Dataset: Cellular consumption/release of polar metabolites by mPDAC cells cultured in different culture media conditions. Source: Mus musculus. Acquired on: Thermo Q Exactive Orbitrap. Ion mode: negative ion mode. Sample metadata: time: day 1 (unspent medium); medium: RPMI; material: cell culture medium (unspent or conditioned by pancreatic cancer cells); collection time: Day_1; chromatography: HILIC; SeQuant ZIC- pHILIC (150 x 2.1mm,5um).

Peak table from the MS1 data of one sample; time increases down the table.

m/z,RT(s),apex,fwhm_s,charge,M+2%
200.945,742,1.8e4,12,-,-
332.862,743,4.5e4,56,-,-
338.898,743,2.3e4,18,-,-
467.144,743,2.1e4,34,-,-
96.961,744,9.0e4,54,-,-
168.983,744,7.2e4,13,-,-
115.004,744,3.8e4,10,-,-
159.552,744,3.7e4,25,-,-
201.967,744,3.2e4,16,-,-
242.105,744,3.0e4,23,-,-
299.112,744,3.0e4,11,-,-
315.105,746,1.3e5,13,-,-
240.075,746,1.2e5,17,-,-
169.986,746,7.8e4,12,-,-
312.902,746,5.0e4,24,-,-
255.094,746,4.7e4,16,-,-
474.846,746,4.0e4,28,-,-
155.948,746,3.2e4,30,-,-
196.905,746,2.7e4,44,-,-
247.964,746,2.5e4,11,-,-
631.218,747,2.1e5,12,-,-
353.152,747,1.1e5,11,-,-
243.049,747,8.6e4,12,-,-
162.961,747,4.4e4,26,-,-
485.137,747,3.9e4,28,-,-
203.058,747,3.3e4,44,-,-
136.937,747,2.8e4,10,-,-
212.981,747,2.8e4,15,-,-
236.955,747,2.8e4,30,-,-
320.898,747,2.7e4,25,-,-
255.883,747,2.5e4,44,-,-
633.214,747,2.2e4,12,-,-
264.910,747,2.1e4,52,-,-
133.924,747,1.9e4,28,-,-
288.012,747,1.9e4,18,-,-
285.124,748,1.3e5,11,-,-
292.893,748,1.1e5,25,-,-
288.911,748,3.9e4,29,-,-
362.061,748,3.4e4,18,-,-
172.951,748,3.4e4,30,-,-
653.199,748,3.3e4,11,-,-
293.893,748,3.0e4,24,-,-
630.214,748,2.7e4,16,-,-
638.194,748,2.7e4,16,-,-
184.038,748,2.5e4,16,-,-
159.068,748,2.3e4,29,-,-
99.009,748,1.9e4,30,-,-
237.952,748,1.9e4,30,-,-
107.935,748,1.8e4,34,-,-
370.872,749,1.0e5,30,1,17
414.879,749,6.3e4,41,-,-
489.070,749,3.1e4,33,-,-
314.603,749,2.4e4,12,-,-
253.078,749,2.1e4,24,-,-
294.906,749,2.0e4,29,-,-
227.080,750,2.0e5,13,-,-
264.962,750,8.5e4,15,-,-
290.958,750,4.6e4,18,-,-
337.901,750,3.0e4,35,-,-
114.020,750,2.2e4,191,-,-
313.933,752,5.9e4,30,-,-
228.934,752,5.1e4,24,-,-
330.864,752,4.3e4,47,-,-
342.940,752,3.7e4,13,-,-
189.042,752,3.7e4,24,-,-
211.099,752,1.8e4,27,-,-
252.886,753,1.8e5,59,-,-
90.995,753,1.3e5,13,-,-
94.994,753,6.5e4,15,-,-
287.955,753,2.6e4,23,-,-
274.882,753,2.5e4,33,-,-
211.933,753,2.2e4,27,-,-
270.105,754,1.7e5,13,-,-
288.952,754,1.1e5,24,-,-
340.933,754,8.5e4,18,-,-
174.963,754,5.3e4,36,-,-
115.004,754,4.3e4,11,-,-
127.012,754,2.3e4,46,-,-
335.063,754,1.9e4,9,-,-
254.884,755,1.9e5,60,-,-
255.086,755,1.1e5,10,-,-
484.883,755,6.8e4,32,1,-
210.974,755,6.2e4,24,-,-
247.059,755,6.0e4,11,-,-
366.930,755,4.6e4,13,-,-
159.553,755,3.7e4,6,-,-
134.974,755,2.4e4,48,-,-
351.109,755,2.1e4,15,-,-
117.930,755,1.9e4,42,-,-
406.905,757,1.1e5,30,1,20
137.941,757,6.1e4,18,-,-
456.086,757,3.8e4,16,-,-
562.862,757,3.3e4,11,-,-
415.878,757,2.5e4,28,-,-
179.036,757,2.2e4,55,-,-
662.409,757,2.0e4,13,-,-
277.933,757,1.9e4,7,-,-
336.901,758,1.0e5,52,-,-
187.997,758,2.0e4,6,-,-
667.994,758,1.8e4,15,-,-
104.004,759,3.0e4,32,-,-
534.063,759,2.9e4,12,-,-
94.973,759,2.6e4,50,-,-
263.955,759,2.5e4,18,-,-
158.011,760,5.8e4,34,-,-
260.884,760,1.9e4,16,-,-
426.883,761,1.6e5,11,1,17
274.874,761,2.3e4,15,-,-
159.611,761,2.0e4,35,-,-
97.960,763,5.9e4,12,-,-
452.880,763,5.8e4,10,-,-
192.949,763,4.3e4,10,-,-
504.860,763,3.4e4,5,-,-
336.861,763,3.3e4,7,-,-
125.901,763,2.1e4,24,-,-
180.944,763,2.0e4,8,-,-
216.911,764,2.2e5,10,-,-
253.916,764,1.8e5,9,-,-
254.913,764,1.5e5,10,-,-
176.935,764,1.4e5,10,-,-
175.938,764,1.2e5,10,-,-
272.916,764,1.1e5,7,-,-
374.902,764,7.2e4,10,1,-
195.929,764,7.0e4,7,-,-
408.873,764,4.7e4,9,-,-
254.906,764,4.6e4,10,-,-
296.924,764,4.1e4,7,-,-
159.551,764,4.0e4,11,-,-
216.920,764,3.8e4,15,-,-
176.943,764,3.0e4,9,-,-
217.950,764,3.0e4,5,-,-
335.094,764,2.8e4,10,-,-
336.871,764,2.8e4,11,-,-
274.920,764,2.6e4,9,-,-
335.083,764,2.4e4,7,-,-
373.906,764,1.9e4,9,-,-
295.009,765,1.4e5,6,-,-
90.019,765,7.3e4,7,-,-
196.933,765,7.1e4,6,-,-
218.946,765,6.9e4,11,-,-
96.964,765,6.2e4,7,-,-
172.971,765,4.7e4,52,-,-
238.893,765,4.4e4,11,-,-
260.875,765,4.2e4,12,-,-
115.004,765,3.7e4,12,-,-
638.198,765,3.6e4,39,-,-
356.891,765,3.4e4,9,-,-
553.914,765,2.7e4,7,-,-
300.012,765,2.3e4,12,-,-
218.907,765,2.2e4,8,-,-
377.998,766,1.8e5,8,-,-
118.943,766,1.3e5,15,-,-
456.972,766,1.1e5,10,-,-
197.029,766,6.5e4,11,-,-
173.011,766,5.5e4,16,-,-
89.043,766,4.8e4,9,-,-
372.974,766,4.1e4,11,-,-
238.903,766,3.6e4,10,-,-
79.958,766,2.4e4,9,-,-
314.879,766,2.0e4,6,-,-
294.402,766,2.0e4,41,-,-
197.032,767,1.9e5,8,-,-
134.037,767,1.5e5,13,-,-
158.936,767,7.6e4,12,-,-
195.035,767,6.2e4,13,-,-
294.996,767,5.7e4,11,-,-
455.975,767,2.7e4,7,-,-
662.398,767,2.4e4,44,-,-
127.898,767,2.3e4,23,-,-
448.985,767,1.8e4,7,-,-
302.015,769,5.3e4,10,1,-
303.013,769,3.3e4,10,-,-
224.908,769,3.2e4,16,-,-
178.027,769,2.4e4,13,-,-
534.949,769,2.0e4,7,-,-
586.762,769,1.8e4,41,-,-
90.019,770,1.1e5,7,-,-
89.043,770,4.9e4,6,-,-
394.013,770,3.1e4,12,-,-
523.382,770,2.2e4,15,-,-
252.926,771,1.4e5,10,-,-
272.073,771,5.9e4,40,-,-
348.915,771,4.9e4,11,-,-
316.035,771,4.5e4,11,-,-
111.010,771,3.4e4,17,-,-
194.050,772,8.2e4,13,-,-
214.065,772,6.3e4,10,-,-
330.904,772,5.9e4,7,-,-
197.015,772,5.9e4,10,-,-
484.883,772,4.7e4,7,-,-
197.071,772,4.4e4,12,-,-
197.065,772,3.4e4,11,-,-
94.972,772,3.2e4,13,-,-
414.879,772,2.4e4,8,-,-
227.072,772,2.3e4,27,-,-
865.163,772,2.1e4,42,-,-
340.954,772,1.8e4,10,-,-
211.057,774,1.9e5,11,-,-
175.026,774,5.3e4,12,-,-
115.004,774,4.4e4,11,-,-
